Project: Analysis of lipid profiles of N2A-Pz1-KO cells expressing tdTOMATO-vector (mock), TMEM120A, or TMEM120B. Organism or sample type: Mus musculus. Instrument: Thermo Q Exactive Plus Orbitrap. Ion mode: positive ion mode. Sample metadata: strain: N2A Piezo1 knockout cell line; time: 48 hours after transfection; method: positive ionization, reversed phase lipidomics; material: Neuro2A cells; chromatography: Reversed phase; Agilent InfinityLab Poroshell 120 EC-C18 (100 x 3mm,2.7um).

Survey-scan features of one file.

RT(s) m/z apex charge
944 870.774 2.6e5 1
945 964.853 2.6e5 -
945 840.762 2.2e5 -
945 738.696 2.1e5 -
945 914.793 1.9e5 1
946 542.551 7.8e5 1
946 896.827 4.6e5 1
946 762.587 3.6e5 1
946 790.691 2.7e5 1
946 1872.502 2.3e5 -
946 738.618 2.2e5 1
946 1869.503 2.0e5 1
946 812.733 1.3e6 1
946 778.691 4.2e5 1
946 906.775 4.0e5 1
946 745.631 2.6e5 -
946 880.793 2.4e5 -
946 650.608 2.3e5 1
947 568.566 5.1e5 1
947 931.791 2.7e5 -
947 810.754 2.7e5 1
947 923.846 2.3e5 -
947 855.783 2.3e5 -
948 1004.802 2.9e5 -
949 838.749 1.1e6 1
949 978.785 2.3e5 1
950 870.739 1.8e6 1
950 828.765 6.6e5 1
950 731.652 5.4e5 1
950 691.659 3.8e5 1
950 922.843 3.3e5 -
950 905.814 2.3e5 1
950 876.776 2.2e5 -
951 667.659 1.1e6 1
951 524.540 4.5e5 1
951 854.779 3.9e5 -
951 649.649 3.8e5 -
951 757.667 3.0e5 1
951 850.785 3.0e5 1
951 836.769 2.6e5 1
951 804.707 2.1e5 -
952 550.556 1.3e6 1
952 896.752 1.3e6 -
952 666.581 7.1e5 1
952 1055.589 4.5e5 1
952 566.912 4.4e5 -
952 1000.801 3.6e5 1
952 693.676 2.9e5 -
952 653.999 2.8e5 -
952 507.513 2.6e5 1
952 875.694 1.9e5 -
952 689.641 4.1e5 1
952 778.728 3.3e5 1
952 824.770 2.8e5 1
952 864.765 2.0e5 1
953 556.542 2.0e5 -
954 684.686 1.6e6 1
954 710.701 7.3e5 1
954 692.597 5.7e5 1
954 1008.835 4.1e5 1
954 533.529 2.9e5 1
954 1155.582 2.2e5 -
955 241.252 6.3e5 -
955 922.770 4.7e5 1
955 798.677 2.9e5 -
955 797.662 1.9e5 -
956 584.597 1.4e6 1
956 754.691 6.3e5 1
957 857.799 6.9e5 -
957 240.268 5.0e5 -
957 958.790 3.3e5 1
957 283.299 2.3e5 -
957 829.731 1.9e5 -
957 565.555 1.1e6 1
957 896.790 7.7e5 1
957 610.613 6.9e5 1
957 576.571 2.5e5 -
958 538.556 2.1e5 -
959 587.537 1.4e6 1
959 908.791 4.5e5 1
959 564.571 3.2e5 -
959 828.728 3.1e5 -
959 299.294 1.9e5 -
960 652.623 3.3e5 1
960 631.563 3.1e5 1
960 861.751 2.5e5 1
960 609.582 2.4e5 1
960 736.587 2.2e5 1
960 858.802 2.2e5 -
960 887.766 2.1e5 1
961 856.796 1.1e6 -
961 780.707 1.1e6 1
961 818.722 9.6e5 1
961 884.755 2.0e5 1
961 636.628 1.9e5 -
962 882.811 9.4e5 1
962 613.552 3.2e5 1
962 712.587 2.8e5 1
963 840.764 1.1e6 1
963 806.722 9.3e5 1
